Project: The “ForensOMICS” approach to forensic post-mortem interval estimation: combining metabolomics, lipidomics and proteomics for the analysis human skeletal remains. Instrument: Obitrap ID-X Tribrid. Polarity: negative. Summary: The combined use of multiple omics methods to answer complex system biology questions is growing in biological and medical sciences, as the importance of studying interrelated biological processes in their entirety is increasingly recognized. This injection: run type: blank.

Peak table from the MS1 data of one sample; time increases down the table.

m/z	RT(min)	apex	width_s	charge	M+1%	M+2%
377.243	6.48	3.0e4	9	-	-	-
867.631	6.49	2.0e4	8	-	-	-
506.807	6.50	2.4e4	3	-	-	-
730.328	6.50	3.8e4	6	1	52	-
612.388	6.51	2.3e4	6	-	-	-
830.535	6.51	2.1e4	3	-	-	-
610.826	6.53	2.2e4	1	-	-	-
532.371	6.53	2.1e4	2	-	-	-
634.344	6.54	3.0e4	2	-	-	-
856.770	6.54	2.3e4	22	-	-	-
706.810	6.54	2.4e4	7	-	-	-
722.794	6.54	2.3e4	10	-	-	-
395.944	6.54	2.2e4	14	-	-	-
370.075	6.55	2.3e4	10	-	-	-
772.799	6.55	2.2e4	6	-	-	-
409.289	6.55	2.3e4	5	-	-	-
625.260	6.56	2.8e4	3	-	-	-
850.815	6.57	2.2e4	5	-	-	-
720.797	6.57	3.5e4	10	-	-	-
518.833	6.58	2.0e4	6	-	-	-
692.853	6.58	2.0e4	2	-	-	-
858.574	6.58	2.2e4	8	-	-	-
710.363	6.59	3.0e4	6	-	-	-
473.254	6.60	2.3e4	12	-	-	-
654.807	6.60	2.1e4	9	-	-	-
447.217	6.61	2.5e4	3	-	-	-
749.428	6.61	2.3e4	3	-	-	-
384.873	6.61	2.3e4	5	-	-	-
769.446	6.61	2.2e4	24	-	-	-
866.799	6.62	2.6e4	19	-	-	-
886.460	6.62	2.2e4	8	-	-	-
447.254	6.63	2.4e4	3	-	-	-
920.708	6.64	2.4e4	14	-	-	-
766.577	6.65	2.3e4	16	-	-	-
474.156	6.66	2.5e4	2	-	-	-
808.624	6.66	2.5e4	14	-	-	-
512.176	6.66	2.0e4	8	-	-	-
773.376	6.66	3.6e4	7	-	-	-
708.524	6.66	3.4e4	2	-	-	-
866.588	6.66	2.5e4	3	-	-	-
546.311	6.66	2.4e4	3	-	-	-
823.614	6.68	2.1e4	2	-	-	-
520.391	6.68	2.0e4	8	-	-	-
464.834	6.68	2.1e4	10	-	-	-
672.857	6.69	2.2e4	5	-	-	-
572.341	6.71	2.2e4	6	-	-	-
770.450	6.71	2.0e4	5	-	-	-
377.294	6.71	2.2e4	2	-	-	-
781.567	6.72	2.4e4	29	-	-	-
823.614	6.72	2.1e4	4	-	-	-
945.644	6.72	2.0e4	3	-	-	-
687.430	6.73	2.3e4	21	-	-	-
858.574	6.73	2.2e4	5	-	-	-
856.770	6.73	2.5e4	4	-	-	-
607.324	6.74	2.9e4	7	-	-	-
698.410	6.75	2.8e4	4	-	-	-
718.364	6.75	2.3e4	2	-	-	-
690.390	6.75	2.2e4	23	-	-	-
377.243	6.76	3.1e4	11	-	-	-
811.494	6.77	2.3e4	10	-	-	-
731.329	6.77	2.2e4	7	2	83	-
612.388	6.78	2.9e4	2	-	-	-
1086.216	6.79	2.0e4	4	1	89	-
913.604	6.80	2.0e4	7	-	-	-
866.798	6.81	2.3e4	5	-	-	-
663.843	6.81	2.2e4	11	-	-	-
450.845	6.81	2.2e4	8	-	-	-
708.525	6.82	2.7e4	12	-	-	-
501.145	6.82	2.1e4	11	-	-	-
422.111	6.82	2.0e4	21	-	-	-
786.840	6.82	2.1e4	12	-	-	-
605.334	6.82	3.5e4	6	-	-	-
823.615	6.82	2.1e4	7	-	-	-
618.351	6.83	3.7e4	9	-	-	-
765.455	6.83	2.0e4	16	-	-	-
797.398	6.84	2.5e4	18	-	-	-
802.584	6.84	2.1e4	8	-	-	-
776.811	6.84	2.1e4	6	-	-	-
687.430	6.86	2.4e4	6	-	-	-
869.630	6.86	2.2e4	3	-	-	-
608.320	6.86	2.7e4	11	-	-	-
723.407	6.86	2.7e4	21	-	-	-
377.248	6.86	2.6e4	3	-	-	-
808.421	6.86	2.2e4	2	-	-	-
546.310	6.86	2.0e4	2	-	-	-
593.440	6.87	2.1e4	4	-	-	-
772.800	6.87	2.1e4	2	-	-	-
954.649	6.87	3.0e4	6	-	-	-
845.415	6.88	2.6e4	26	-	-	-
886.460	6.88	2.2e4	14	-	-	-
473.254	6.88	2.0e4	15	-	-	-
527.288	6.90	3.6e4	13	-	-	-
790.476	6.90	2.6e4	17	-	-	-
447.254	6.90	2.5e4	7	-	-	-
791.406	6.90	2.1e4	3	-	-	-
866.799	6.90	2.4e4	1	-	-	-
572.342	6.91	2.4e4	4	-	-	-
868.634	6.91	2.1e4	6	-	-	-
751.499	6.91	2.0e4	2	-	-	-
1064.260	6.92	4.0e4	5	-	-	-
1022.215	6.92	2.4e4	4	-	-	-
1129.260	6.92	2.1e4	5	-	-	-
518.833	6.92	2.1e4	8	-	-	-
1032.245	6.93	3.1e4	6	-	-	-
588.836	6.93	3.0e4	6	-	-	-
1143.225	6.93	3.4e4	5	-	-	-
1130.259	6.93	2.0e4	5	1	110	-
1165.238	6.94	2.2e4	3	-	-	-
1167.235	6.94	2.4e4	4	-	-	-
474.157	6.94	2.1e4	5	-	-	-
387.096	6.95	2.6e4	5	1	36	-
586.358	6.97	2.0e4	3	-	-	-
656.822	6.98	2.5e4	6	-	-	-
765.455	6.98	2.2e4	8	-	-	-
488.891	6.99	2.1e4	4	-	-	-
719.565	6.99	2.1e4	12	-	-	-
520.848	6.99	3.2e4	3	-	-	-
601.376	7.00	2.2e4	11	-	-	-
875.610	7.01	2.3e4	4	-	-	-
677.390	7.01	2.1e4	6	-	-	-
802.583	7.01	2.1e4	7	-	-	-
718.363	7.01	2.0e4	15	-	-	-
512.175	7.01	2.0e4	24	-	-	-
865.587	7.02	2.4e4	7	-	-	-
395.944	7.02	2.3e4	9	-	-	-
536.279	7.03	2.3e4	4	-	-	-
475.155	7.03	2.2e4	6	-	-	-
518.300	7.03	3.4e4	4	-	-	-
832.449	7.03	2.1e4	12	-	-	-
694.538	7.03	2.1e4	6	-	-	-
790.403	7.04	2.1e4	12	-	-	-
866.797	7.05	2.5e4	2	-	-	-
697.408	7.06	3.7e4	7	-	-	-
1176.265	7.06	3.4e4	4	1	78	-
571.335	7.06	2.1e4	9	-	-	-
850.815	7.07	2.4e4	6	-	-	-
716.839	7.08	2.5e4	10	-	-	-
658.366	7.08	2.3e4	10	-	-	-
1175.266	7.08	3.2e4	4	-	-	-
724.809	7.08	2.5e4	5	-	-	-
489.342	7.08	2.3e4	9	-	-	-
770.449	7.08	2.0e4	2	-	-	-
377.294	7.08	2.1e4	3	-	-	-
572.341	7.08	2.0e4	5	-	-	-
811.494	7.09	2.1e4	7	-	-	-
473.254	7.10	2.2e4	13	-	-	-
1178.264	7.10	2.1e4	2	-	-	-
655.361	7.11	2.8e4	7	-	-	-
800.426	7.11	2.5e4	12	-	-	-
886.459	7.11	2.1e4	3	-	-	-
700.444	7.13	2.5e4	26	-	-	-
830.535	7.13	2.2e4	10	-	-	-
377.248	7.13	2.1e4	3	-	-	-
972.658	7.13	2.0e4	6	-	-	-
921.708	7.13	2.3e4	3	-	-	-
844.631	7.13	2.3e4	8	-	-	-
856.769	7.14	2.2e4	4	-	-	-
786.840	7.14	2.3e4	7	-	-	-
703.445	7.14	2.1e4	2	-	-	-
672.857	7.15	2.3e4	11	-	-	-
770.448	7.15	2.1e4	3	-	-	-
417.285	7.16	2.5e4	17	-	-	-
718.363	7.16	2.4e4	9	-	-	-
714.414	7.16	2.2e4	2	-	-	-
637.322	7.17	3.2e4	2	-	-	-
572.341	7.17	2.1e4	15	-	-	-
878.553	7.17	2.4e4	16	-	-	-
595.856	7.18	2.8e4	10	-	-	-
930.612	7.18	2.3e4	2	-	-	-
802.585	7.18	2.1e4	6	-	-	-
833.652	7.19	2.0e4	3	-	-	-
663.844	7.20	2.0e4	10	-	-	-
866.589	7.20	2.1e4	6	-	-	-
588.835	7.21	2.3e4	5	-	-	-
880.662	7.22	2.4e4	6	-	-	-
571.334	7.22	2.0e4	7	-	-	-
698.870	7.22	2.3e4	9	-	-	-
489.285	7.23	2.7e4	9	-	-	-
921.709	7.23	2.3e4	3	-	-	-
489.393	7.23	2.2e4	8	-	-	-
856.771	7.24	2.2e4	11	-	-	-
754.414	7.24	2.1e4	3	-	-	-
463.326	7.25	3.8e4	18	-	-	-
920.597	7.25	2.2e4	2	-	-	-
791.605	7.26	2.2e4	8	-	-	-
945.646	7.26	2.6e4	3	-	-	-
866.590	7.28	2.7e4	11	-	-	-
869.630	7.28	2.9e4	6	-	-	-
919.597	7.30	2.8e4	32	-	-	-
395.944	7.30	2.4e4	2	-	-	-
718.363	7.31	2.4e4	8	-	-	-
887.461	7.31	2.2e4	7	-	-	-
866.799	7.31	2.5e4	15	-	-	-
600.851	7.31	2.3e4	1	-	-	-
776.812	7.32	2.4e4	12	-	-	-
475.155	7.32	2.4e4	19	-	-	-
490.822	7.32	2.1e4	8	-	-	-
536.386	7.32	2.1e4	11	-	-	-
833.564	7.32	2.4e4	2	-	-	-
756.545	7.33	2.6e4	26	-	-	-
536.279	7.34	2.2e4	7	-	-	-
930.611	7.34	2.2e4	5	-	-	-
626.796	7.35	2.3e4	4	-	-	-
832.450	7.35	2.6e4	19	1	82	-
377.243	7.35	3.7e4	68	-	-	-
754.412	7.35	2.0e4	1	-	-	-
563.430	7.36	2.3e4	3	-	-	-
972.659	7.36	2.1e4	5	-	-	-
887.460	7.36	2.1e4	1	-	-	-
720.570	7.36	2.0e4	2	-	-	-
842.472	7.37	2.4e4	5	-	-	-
811.493	7.37	2.3e4	11	-	-	-
778.557	7.37	3.1e4	4	-	-	-
489.342	7.37	2.3e4	14	-	-	-
630.883	7.38	2.3e4	18	-	-	-
770.449	7.38	2.1e4	3	-	-	-
880.662	7.39	2.5e4	6	-	-	-
645.383	7.39	2.2e4	11	-	-	-
730.328	7.40	3.2e4	8	-	-	-
786.840	7.40	2.5e4	2	-	-	-
655.361	7.43	2.5e4	11	-	-	-
804.575	7.43	3.2e4	5	-	-	-
894.650	7.43	2.3e4	14	-	-	-
532.370	7.44	2.3e4	7	-	-	-
672.857	7.44	2.3e4	5	-	-	-
859.576	7.44	2.2e4	6	-	-	-
887.461	7.44	2.1e4	11	-	-	-
692.852	7.44	2.1e4	11	-	-	-
705.380	7.44	2.1e4	2	-	-	-
731.328	7.44	2.0e4	2	-	-	-
844.630	7.45	2.7e4	7	-	-	-
663.844	7.46	2.5e4	2	-	-	-
562.895	7.46	2.1e4	2	-	-	-
755.351	7.46	2.6e4	7	-	-	-
700.444	7.46	2.1e4	8	-	-	-
972.659	7.46	2.6e4	6	-	-	-
825.584	7.46	2.6e4	5	-	-	-
811.494	7.46	2.4e4	14	-	-	-
800.425	7.46	2.1e4	4	-	-	-
644.380	7.47	3.8e4	15	-	-	-
920.595	7.47	2.5e4	7	-	-	-
833.452	7.47	2.1e4	4	-	-	-
909.678	7.47	2.1e4	3	-	-	-
612.298	7.48	3.2e4	3	-	-	-
491.316	7.48	2.2e4	3	-	-	-
1160.234	7.48	2.3e4	3	1	87	-
866.800	7.48	2.3e4	7	-	-	-
656.822	7.48	2.2e4	8	-	-	-
678.361	7.49	2.9e4	50	-	-	-
624.865	7.49	2.1e4	3	-	-	-
807.427	7.49	2.5e4	18	-	-	-
509.374	7.50	3.7e4	4	-	-	-
473.398	7.50	2.4e4	5	-	-	-
757.460	7.50	2.1e4	3	-	-	-
495.360	7.50	2.4e4	10	-	-	-
452.860	7.50	2.2e4	21	-	-	-
422.300	7.50	2.0e4	2	-	-	-
875.611	7.51	2.5e4	3	-	-	-
878.552	7.51	2.5e4	8	-	-	-
833.652	7.51	2.2e4	13	-	-	-
842.471	7.51	2.1e4	5	-	-	-
535.285	7.51	2.1e4	3	-	-	-
710.824	7.51	2.0e4	2	-	-	-
491.316	7.51	2.2e4	2	-	-	-
571.335	7.52	2.8e4	15	-	-	-
842.566	7.52	2.7e4	1	-	-	-
956.650	7.52	2.0e4	1	-	-	-
756.378	7.52	2.0e4	4	-	-	-
790.475	7.52	3.1e4	3	-	-	-
724.810	7.52	2.6e4	3	-	-	-
588.835	7.53	2.6e4	6	-	-	-
491.932	7.53	2.1e4	9	-	-	-
973.661	7.53	2.1e4	5	-	-	-
632.347	7.54	2.3e4	21	-	-	-
488.889	7.54	2.2e4	5	-	-	-
678.813	7.54	2.2e4	2	-	-	-
520.848	7.55	2.4e4	6	-	-	-
823.539	7.56	2.0e4	2	-	-	-
536.386	7.56	2.1e4	17	-	-	-
1205.278	7.56	2.0e4	2	-	-	-
574.794	7.57	2.0e4	3	-	-	-
972.658	7.57	2.4e4	3	-	-	-
703.444	7.57	2.4e4	10	-	-	-
1138.279	7.58	3.7e4	5	1	110	100
825.584	7.58	2.8e4	22	-	-	-
1143.285	7.58	2.7e4	2	-	-	-
833.451	7.58	2.2e4	5	-	-	-
679.365	7.58	2.0e4	2	-	-	-
1112.244	7.59	2.4e4	3	-	-	-
1141.279	7.60	2.6e4	4	-	-	-
694.537	7.60	2.4e4	4	-	-	-
859.578	7.60	2.1e4	15	-	-	-
446.222	7.60	2.2e4	4	-	-	-
850.815	7.60	2.1e4	22	-	-	-
945.646	7.61	2.5e4	2	-	-	-
823.540	7.61	2.2e4	4	-	-	-
574.848	7.62	2.3e4	6	-	-	-
452.311	7.63	3.3e4	16	-	-	-
377.294	7.63	2.2e4	3	-	-	-
800.426	7.63	2.2e4	5	-	-	-
537.199	7.63	2.1e4	2	-	-	-
728.387	7.64	2.4e4	11	-	-	-
845.633	7.64	2.0e4	7	-	-	-
477.342	7.65	2.8e4	5	-	-	-
887.459	7.65	2.2e4	2	-	-	-
790.403	7.65	2.5e4	5	-	-	-
792.607	7.65	2.2e4	4	-	-	-
903.598	7.65	2.2e4	2	-	-	-
642.836	7.65	2.1e4	11	-	-	-
827.509	7.65	2.0e4	5	-	-	-
679.364	7.66	2.1e4	5	-	-	-
475.155	7.66	2.1e4	4	-	-	-
751.500	7.66	2.4e4	4	-	-	-
914.605	7.66	2.0e4	2	-	-	-
634.345	7.67	2.6e4	7	-	-	-
422.111	7.67	2.2e4	5	-	-	-
438.287	7.67	2.1e4	10	-	-	-
560.806	7.67	2.0e4	1	-	-	-
651.368	7.68	3.1e4	15	-	-	-
887.461	7.68	2.5e4	9	-	-	-
708.524	7.68	2.8e4	18	-	-	-
462.877	7.68	2.0e4	1	-	-	-
523.236	7.68	3.0e4	9	-	-	-
625.550	7.68	2.8e4	4	-	-	-
532.369	7.68	2.1e4	4	-	-	-
661.399	7.69	3.0e4	6	-	-	-
700.444	7.69	2.4e4	8	-	-	-
827.583	7.69	2.2e4	2	-	-	-
711.360	7.69	2.1e4	2	-	-	-
800.425	7.69	2.2e4	4	-	-	-
781.568	7.70	3.6e4	15	-	-	-
811.494	7.70	2.6e4	11	-	-	-
628.794	7.70	2.0e4	10	-	-	-
599.498	7.71	2.5e4	5	-	-	-
866.797	7.71	2.1e4	5	-	-	-
626.796	7.71	2.9e4	3	-	-	-
467.302	7.71	2.4e4	3	-	-	-
558.809	7.72	2.1e4	8	-	-	-
894.650	7.72	2.6e4	23	-	-	-
536.280	7.72	2.5e4	15	-	-	-
510.347	7.73	2.9e4	3	-	-	-
520.391	7.73	2.3e4	2	-	-	-
937.626	7.73	2.3e4	1	-	-	-
870.630	7.73	2.1e4	4	-	-	-
945.644	7.74	3.2e4	11	-	-	-
919.597	7.74	3.3e4	9	-	-	-
491.316	7.74	2.8e4	4	-	-	-
850.458	7.74	2.2e4	2	-	-	-
903.599	7.74	2.1e4	2	-	-	-
791.404	7.74	2.6e4	4	-	-	-
718.364	7.74	2.2e4	13	-	-	-
473.253	7.75	2.6e4	11	-	-	-
931.614	7.75	3.1e4	5	-	-	-
452.861	7.75	2.4e4	4	-	-	-
833.564	7.75	2.7e4	19	-	-	-
845.415	7.76	2.9e4	31	-	-	-
842.565	7.76	2.2e4	17	-	-	-
698.410	7.76	2.1e4	8	-	-	-
792.607	7.76	2.0e4	2	-	-	-
489.342	7.76	2.1e4	14	-	-	-
724.808	7.76	2.1e4	5	-	-	-
913.604	7.77	3.6e4	27	-	-	-
612.388	7.77	2.8e4	28	-	-	-
611.381	7.77	2.4e4	3	-	-	-
850.815	7.77	2.4e4	2	-	-	-
384.873	7.77	2.2e4	4	-	-	-
875.610	7.78	3.3e4	8	-	-	-
756.545	7.78	3.1e4	17	-	-	-
827.584	7.78	2.2e4	3	-	-	-
930.612	7.79	3.0e4	10	-	-	-
377.294	7.79	2.2e4	5	-	-	-
579.161	7.79	2.0e4	3	-	-	-
786.840	7.79	2.6e4	41	-	-	-
956.649	7.80	2.6e4	12	-	-	-
583.213	7.80	3.1e4	4	-	-	-
833.451	7.80	2.1e4	9	-	-	-
720.568	7.80	2.0e4	5	-	-	-
755.351	7.80	2.3e4	12	-	-	-
988.789	7.80	2.2e4	2	-	-	-
886.460	7.81	3.0e4	13	-	-	-
512.176	7.81	2.3e4	18	-	-	-
802.584	7.81	3.2e4	17	1	77	-
723.407	7.81	3.1e4	24	-	-	-
800.425	7.82	2.9e4	8	-	-	-
987.787	7.82	2.5e4	14	-	-	-
546.311	7.82	2.1e4	2	-	-	-
883.596	7.82	2.0e4	2	-	-	-
692.851	7.82	2.0e4	11	-	-	-
679.364	7.82	2.5e4	7	-	-	-
467.303	7.83	2.3e4	8	-	-	-
799.591	7.83	2.2e4	5	-	-	-
878.553	7.83	3.3e4	8	-	-	-
773.376	7.83	2.9e4	17	-	-	-
572.341	7.83	2.2e4	6	-	-	-
798.508	7.83	2.2e4	2	-	-	-
501.145	7.83	2.1e4	16	-	-	-
406.305	7.84	3.2e4	1	-	-	-
520.848	7.84	2.3e4	11	-	-	-
844.630	7.84	3.0e4	10	-	-	-
909.678	7.84	3.0e4	10	-	-	-
